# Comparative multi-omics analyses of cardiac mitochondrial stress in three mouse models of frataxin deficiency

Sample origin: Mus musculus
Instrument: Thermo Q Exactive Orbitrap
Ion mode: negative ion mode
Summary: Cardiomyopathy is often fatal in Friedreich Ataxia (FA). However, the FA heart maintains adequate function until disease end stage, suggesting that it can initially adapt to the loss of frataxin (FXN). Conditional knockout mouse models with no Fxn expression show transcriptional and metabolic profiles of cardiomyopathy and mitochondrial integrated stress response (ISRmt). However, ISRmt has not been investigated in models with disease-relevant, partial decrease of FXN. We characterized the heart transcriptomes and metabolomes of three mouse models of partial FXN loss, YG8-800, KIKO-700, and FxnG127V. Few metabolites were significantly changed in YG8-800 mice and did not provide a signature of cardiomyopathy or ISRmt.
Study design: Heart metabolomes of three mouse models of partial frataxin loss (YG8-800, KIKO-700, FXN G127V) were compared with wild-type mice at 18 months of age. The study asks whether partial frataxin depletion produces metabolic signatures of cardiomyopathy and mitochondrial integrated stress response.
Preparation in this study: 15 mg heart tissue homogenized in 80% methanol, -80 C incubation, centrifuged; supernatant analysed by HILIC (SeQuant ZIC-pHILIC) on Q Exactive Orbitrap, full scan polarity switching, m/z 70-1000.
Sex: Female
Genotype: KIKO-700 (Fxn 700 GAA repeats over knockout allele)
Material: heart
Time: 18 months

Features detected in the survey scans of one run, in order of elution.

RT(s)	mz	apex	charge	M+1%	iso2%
9	179.902	1.3e4	-	-	-
12	169.014	1.5e4	-	-	-
15	156.049	1.4e4	-	-	-
15	179.014	1.3e4	-	-	-
16	141.019	5.6e4	-	-	-
16	177.048	1.4e4	-	-	-
16	174.019	1.2e4	-	-	-
17	316.921	1.5e4	-	-	-
17	201.040	1.2e4	-	-	-
20	149.988	9.0e4	-	-	-
20	137.010	1.3e4	-	-	-
21	114.936	1.2e5	-	-	-
21	119.025	1.7e4	-	-	-
21	154.037	1.3e4	-	-	-
21	199.097	1.3e4	-	-	-
21	178.998	1.2e4	-	-	-
23	83.014	1.4e4	-	-	-
25	151.021	1.7e4	-	-	-
25	199.061	1.4e4	-	-	-
25	119.039	1.3e4	-	-	-
27	121.041	3.3e4	-	-	-
27	156.049	1.6e4	-	-	-
28	146.013	2.0e4	-	-	-
28	119.025	1.7e4	-	-	-
28	189.040	1.3e4	-	-	-
29	151.023	1.2e4	-	-	-
31	155.010	1.7e4	-	-	-
32	112.988	2.4e4	-	-	-
32	239.067	1.7e4	-	-	-
32	127.034	1.3e4	-	-	-
33	162.982	1.6e4	-	-	-
33	108.997	1.5e4	-	-	-
35	109.001	4.6e4	-	-	-
35	151.008	1.5e4	-	-	-
35	219.175	1.4e4	-	-	-
35	218.046	1.2e4	-	-	-
36	128.040	2.7e4	-	-	-
36	162.077	1.3e4	-	-	-
36	123.003	1.2e4	-	-	-
37	149.989	8.9e4	-	-	-
37	109.001	4.4e4	-	-	-
37	128.031	2.6e4	-	-	-
37	131.967	1.2e4	-	-	-
38	112.048	2.7e4	-	-	-
38	231.051	1.4e4	-	-	-
38	427.053	1.4e4	-	-	-
42	145.999	1.6e4	-	-	-
42	145.025	1.4e4	-	-	-
42	187.051	1.3e4	-	-	-
44	225.040	1.4e4	-	-	-
44	191.021	1.2e4	-	-	-
44	136.948	1.2e4	-	-	-
45	242.985	1.3e4	-	-	-
46	121.041	4.0e4	-	-	-
46	112.048	2.6e4	-	-	-
46	431.047	1.5e4	-	-	-
46	393.092	1.4e4	-	-	-
46	144.992	1.2e4	-	-	-
49	135.031	4.6e4	-	-	-
50	177.047	1.5e4	-	-	-
50	199.134	1.2e4	-	-	-
52	199.097	1.5e4	-	-	-
52	199.061	1.2e4	-	-	-
53	242.896	1.4e4	-	-	-
54	109.000	4.6e4	-	-	-
54	128.030	2.7e4	-	-	-
54	109.010	1.9e4	-	-	-
56	112.988	2.3e4	-	-	-
56	151.008	1.6e4	-	-	-
56	124.015	1.3e4	-	-	-
56	174.019	1.3e4	-	-	-
57	106.041	1.5e4	-	-	-
58	128.040	2.3e4	-	-	-
58	119.025	1.4e4	-	-	-
58	173.035	1.3e4	-	-	-
58	249.061	1.2e4	-	-	-
60	169.014	1.3e4	-	-	-
60	140.018	1.2e4	-	-	-
60	107.008	1.2e4	-	-	-
60	160.051	1.2e4	-	-	-
60	147.946	1.2e4	-	-	-
61	83.014	1.4e4	-	-	-
62	122.036	1.4e4	-	-	-
64	128.040	2.5e4	-	-	-
64	162.982	1.8e4	-	-	-
64	223.020	1.3e4	-	-	-
64	194.988	1.3e4	-	-	-
65	163.025	2.4e4	-	-	-
66	109.010	2.0e4	-	-	-
69	177.048	1.6e4	-	-	-
69	183.077	1.3e4	-	-	-
69	125.047	1.3e4	-	-	-
69	205.072	1.2e4	-	-	-
70	110.001	4.2e4	-	-	-
70	151.008	1.6e4	-	-	-
70	224.056	1.4e4	-	-	-
70	119.030	1.4e4	-	-	-
70	113.027	1.2e4	-	-	-
72	179.902	1.8e4	-	-	-
72	82.030	1.3e4	-	-	-
